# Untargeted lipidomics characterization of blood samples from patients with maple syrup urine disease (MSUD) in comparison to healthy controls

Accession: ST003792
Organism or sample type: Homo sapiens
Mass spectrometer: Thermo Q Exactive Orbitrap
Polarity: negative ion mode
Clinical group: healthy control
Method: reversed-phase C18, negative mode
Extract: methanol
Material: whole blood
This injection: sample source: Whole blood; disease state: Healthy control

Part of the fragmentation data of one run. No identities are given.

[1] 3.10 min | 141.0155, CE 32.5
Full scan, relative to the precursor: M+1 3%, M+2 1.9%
{"mz": [59.0123], "rel_int": [100]}

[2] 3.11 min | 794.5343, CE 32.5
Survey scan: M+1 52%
{"mz": [71.0644, 71.0935, 78.9575, 82.9332, 96.9682, 150.8733, 159.8912, 256.7189, 267.2691, 403.2615, 421.2739, 587.0009], "rel_int": [9, 10, 61, 11, 13, 12, 11, 11, 73, 100, 31, 13]}

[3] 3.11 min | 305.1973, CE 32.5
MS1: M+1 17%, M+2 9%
{"mz": [59.0122, 62.0953, 74.1033, 88.0155, 135.1026, 141.0157, 192.1809, 219.0872, 265.8645, 289.1658, 305.1978], "rel_int": [35, 9, 9, 11, 10, 29, 14, 100, 10, 46, 82]}

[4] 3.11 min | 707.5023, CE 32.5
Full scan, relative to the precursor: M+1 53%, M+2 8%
{"mz": [78.9574, 181.9375, 237.8338, 374.4593, 377.2450, 403.2638], "rel_int": [100, 14, 16, 17, 39, 70]}

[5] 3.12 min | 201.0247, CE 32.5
{"mz": [59.0123, 87.0072, 111.9045, 113.0591, 122.0510, 157.0345, 201.0248], "rel_int": [100, 10, 4, 6, 5, 10, 18]}

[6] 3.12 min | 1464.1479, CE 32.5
{"mz": [168.0421, 687.5449], "rel_int": [44, 100]}

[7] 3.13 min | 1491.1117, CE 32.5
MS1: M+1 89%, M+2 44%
{"mz": [152.9947, 281.2485, 283.2642, 417.2418, 419.2570, 437.2675, 701.5128, 788.5439], "rel_int": [44, 35, 100, 8, 37, 14, 64, 11]}

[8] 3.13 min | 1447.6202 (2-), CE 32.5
{"mz": [281.2483, 283.2639, 419.2565, 437.2669, 616.4696, 630.4949, 642.4875, 687.5453, 688.5497, 701.5123, 702.5137, 715.5314, 788.5435, 802.5604], "rel_int": [32, 48, 19, 7, 12, 5, 5, 100, 26, 40, 10, 4, 6, 9]}

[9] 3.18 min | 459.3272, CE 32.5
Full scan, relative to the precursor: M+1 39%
{"mz": [51.0373, 59.0122, 107.0709, 320.7874, 459.3266], "rel_int": [5, 2, 2, 2, 100]}

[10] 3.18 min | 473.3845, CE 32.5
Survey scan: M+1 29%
{"mz": [55.9048, 59.0123, 90.9693, 98.0033, 219.0872, 387.2755, 457.3565, 473.3851], "rel_int": [7, 8, 7, 8, 54, 30, 28, 100]}

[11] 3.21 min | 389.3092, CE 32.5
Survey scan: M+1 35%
{"mz": [59.0123], "rel_int": [100]}

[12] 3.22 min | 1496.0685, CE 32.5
{"mz": [140.0105, 196.0366, 255.2328, 259.2431, 279.2328, 303.2330, 452.2777, 738.5079], "rel_int": [5, 6, 66, 7, 22, 100, 8, 21]}

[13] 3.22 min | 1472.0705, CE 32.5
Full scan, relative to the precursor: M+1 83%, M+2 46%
{"mz": [255.2327, 279.2328, 281.2491, 452.2789, 714.5087], "rel_int": [40, 100, 6, 5, 18]}

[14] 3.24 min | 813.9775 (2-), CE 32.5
{"mz": [113.0230, 113.0293, 113.2469, 113.3155, 126.0537, 138.0542, 142.0493, 143.0329, 152.9944, 161.0441, 170.0445, 197.8030, 266.4657, 272.9689, 283.2654, 290.0883, 367.3589, 392.3888, 438.1427, 493.2474, 512.2982, 572.1837, 648.6336, 673.2278, 674.2318, 683.1052, 690.8912, 810.6745, 813.9774, 835.2878, 836.2907], "rel_int": [54, 10, 4, 4, 6, 7, 11, 6, 8, 13, 10, 6, 6, 6, 12, 100, 8, 17, 37, 8, 8, 10, 16, 62, 15, 7, 8, 10, 15, 62, 15]}

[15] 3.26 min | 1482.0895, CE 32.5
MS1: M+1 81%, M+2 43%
{"mz": [140.0105, 196.0370, 259.2427, 303.2328, 418.2729, 436.2839, 722.5127], "rel_int": [4, 5, 7, 100, 6, 17, 23]}

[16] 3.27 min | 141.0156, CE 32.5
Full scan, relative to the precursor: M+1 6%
{"mz": [59.0122], "rel_int": [100]}

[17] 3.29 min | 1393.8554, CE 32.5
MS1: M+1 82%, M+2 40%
{"mz": [100.0386, 101.0228, 108.0770, 113.0229, 125.0231, 160.0607, 161.0445, 231.2938, 524.2662, 918.4494, 998.3911, 1057.3827, 1130.7695, 1197.4680, 1333.8318], "rel_int": [30, 57, 17, 100, 19, 19, 63, 17, 25, 22, 22, 22, 27, 25, 73]}

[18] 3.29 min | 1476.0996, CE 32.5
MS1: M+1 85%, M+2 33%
{"mz": [255.2326, 281.2485, 716.5251], "rel_int": [40, 100, 15]}

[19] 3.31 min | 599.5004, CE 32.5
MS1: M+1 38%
{"mz": [61.9867], "rel_int": [100]}

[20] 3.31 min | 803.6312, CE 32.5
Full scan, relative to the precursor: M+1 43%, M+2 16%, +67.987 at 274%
{"mz": [59.0123, 78.9574, 168.0418, 255.2318, 281.2484, 281.2797, 282.2520, 729.5893], "rel_int": [17, 42, 38, 5, 100, 4, 68, 20]}

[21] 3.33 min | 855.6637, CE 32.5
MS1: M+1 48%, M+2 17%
{"mz": [78.9574, 168.0421, 244.8589, 259.2418, 281.2487, 303.2328, 304.2362, 305.2495, 331.2637, 332.2674, 425.2654, 494.3593, 495.3662, 664.5405, 781.6213], "rel_int": [100, 80, 4, 5, 16, 70, 49, 6, 22, 17, 4, 7, 7, 4, 55]}

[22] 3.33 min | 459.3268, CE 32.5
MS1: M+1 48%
{"mz": [51.0374, 72.0241, 87.0489, 129.0668, 173.1905, 263.9875, 325.0426, 459.3264], "rel_int": [5, 3, 3, 3, 3, 3, 3, 100]}

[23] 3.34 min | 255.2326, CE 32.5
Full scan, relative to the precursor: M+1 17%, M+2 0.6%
{"mz": [255.1912, 255.2327], "rel_int": [1, 100]}

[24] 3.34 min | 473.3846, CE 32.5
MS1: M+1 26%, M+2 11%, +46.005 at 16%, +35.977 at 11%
{"mz": [59.0122, 60.9388, 104.0865, 121.1597, 219.0871, 260.9356, 387.2750, 457.3529, 473.3858], "rel_int": [9, 4, 4, 4, 41, 5, 22, 31, 100]}

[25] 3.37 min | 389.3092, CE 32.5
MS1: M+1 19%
{"mz": [59.0123, 91.5654], "rel_int": [100, 8]}

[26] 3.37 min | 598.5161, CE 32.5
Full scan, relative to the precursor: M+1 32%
{"mz": [59.0123, 61.9868], "rel_int": [11, 100]}

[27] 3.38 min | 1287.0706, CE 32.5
{"mz": [140.0104, 259.2433, 303.2328, 331.2636, 446.3053, 464.3149, 750.5440, 1212.4214], "rel_int": [6, 8, 100, 5, 5, 17, 21, 4]}

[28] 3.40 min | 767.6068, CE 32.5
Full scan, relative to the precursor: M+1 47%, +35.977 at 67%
{"mz": [60.9472, 78.9575, 90.0347, 140.0105, 159.0434, 283.2631, 299.0775, 303.2328, 304.2354, 331.2641, 332.2680, 354.0435, 439.0836, 453.4909, 464.6733, 520.5424, 712.5167, 712.6642, 767.6000], "rel_int": [5, 83, 7, 100, 7, 9, 6, 15, 10, 10, 11, 6, 6, 7, 6, 6, 6, 6, 32]}

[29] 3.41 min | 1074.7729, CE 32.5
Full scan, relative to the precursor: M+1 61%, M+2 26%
{"mz": [78.9574, 96.9683, 152.9945, 283.2641, 283.2952, 303.2328, 329.2480, 419.2576, 437.2695, 723.4936, 749.5142], "rel_int": [25, 4, 39, 100, 6, 9, 7, 34, 10, 5, 4]}

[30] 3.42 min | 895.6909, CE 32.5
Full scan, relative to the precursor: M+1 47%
{"mz": [78.9574, 147.1657, 168.0422, 631.2419, 821.6628, 870.6176], "rel_int": [100, 17, 56, 21, 86, 17]}

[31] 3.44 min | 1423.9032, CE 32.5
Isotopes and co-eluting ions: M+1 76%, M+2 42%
{"mz": [101.0230, 113.0230, 161.0447, 220.0800, 331.2664, 331.2991, 332.2695, 337.0152, 376.4506, 757.8300, 772.7214, 778.5829, 1160.8046, 1363.8716], "rel_int": [40, 79, 41, 20, 100, 21, 25, 18, 21, 19, 22, 20, 22, 55]}

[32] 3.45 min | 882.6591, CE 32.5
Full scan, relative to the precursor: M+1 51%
{"mz": [186.8617, 279.2314, 303.2341, 354.2098, 374.9662, 664.0140, 790.6022, 808.6228, 879.4285], "rel_int": [10, 14, 100, 11, 11, 12, 10, 11, 10]}

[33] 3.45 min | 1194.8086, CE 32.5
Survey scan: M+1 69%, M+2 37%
{"mz": [85.0282, 87.0072, 89.0229, 97.0281, 101.0229, 113.0229, 119.0335, 125.0227, 131.0338, 143.0336, 151.0105, 161.0448, 179.0551, 221.0659, 245.0676, 263.0772, 263.9213, 356.3209, 446.0372, 468.2525, 469.9695, 534.8637, 648.6311, 655.0168, 801.5354, 810.6863, 929.4476, 972.7349, 1134.7932], "rel_int": [12, 13, 82, 9, 100, 48, 27, 14, 16, 33, 7, 47, 62, 68, 8, 21, 7, 7, 8, 8, 7, 8, 34, 8, 9, 37, 10, 11, 30]}

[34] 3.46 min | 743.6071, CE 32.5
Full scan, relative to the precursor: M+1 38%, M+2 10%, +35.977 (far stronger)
{"mz": [55.0133, 55.9317, 61.9867, 78.9574, 140.0105, 165.9162, 281.2486, 282.2516, 743.6053], "rel_int": [8, 8, 13, 82, 100, 7, 36, 30, 34]}

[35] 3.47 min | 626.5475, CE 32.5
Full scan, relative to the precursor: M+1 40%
{"mz": [59.0123, 61.9867, 308.2961, 566.5510], "rel_int": [12, 100, 5, 6]}

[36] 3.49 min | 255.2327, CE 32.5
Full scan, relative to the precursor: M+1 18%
{"mz": [255.2327], "rel_int": [100]}

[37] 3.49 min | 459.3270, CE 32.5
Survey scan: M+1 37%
{"mz": [51.0353, 51.0375, 59.0122, 71.9168, 135.0085, 312.0302, 459.3268], "rel_int": [2, 5, 3, 2, 2, 2, 100]}

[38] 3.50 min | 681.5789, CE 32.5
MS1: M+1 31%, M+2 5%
{"mz": [59.0123, 60.0156, 61.0165, 61.9867], "rel_int": [79, 8, 4, 100]}

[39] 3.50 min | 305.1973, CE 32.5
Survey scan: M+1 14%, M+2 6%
{"mz": [59.0123, 80.0835, 141.0157, 152.9133, 201.8861, 219.0874, 289.1666, 305.1973], "rel_int": [29, 5, 17, 5, 6, 100, 69, 100]}

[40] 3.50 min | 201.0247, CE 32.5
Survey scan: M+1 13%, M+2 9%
{"mz": [59.0123, 87.0071, 157.0347, 201.0249], "rel_int": [100, 10, 7, 20]}
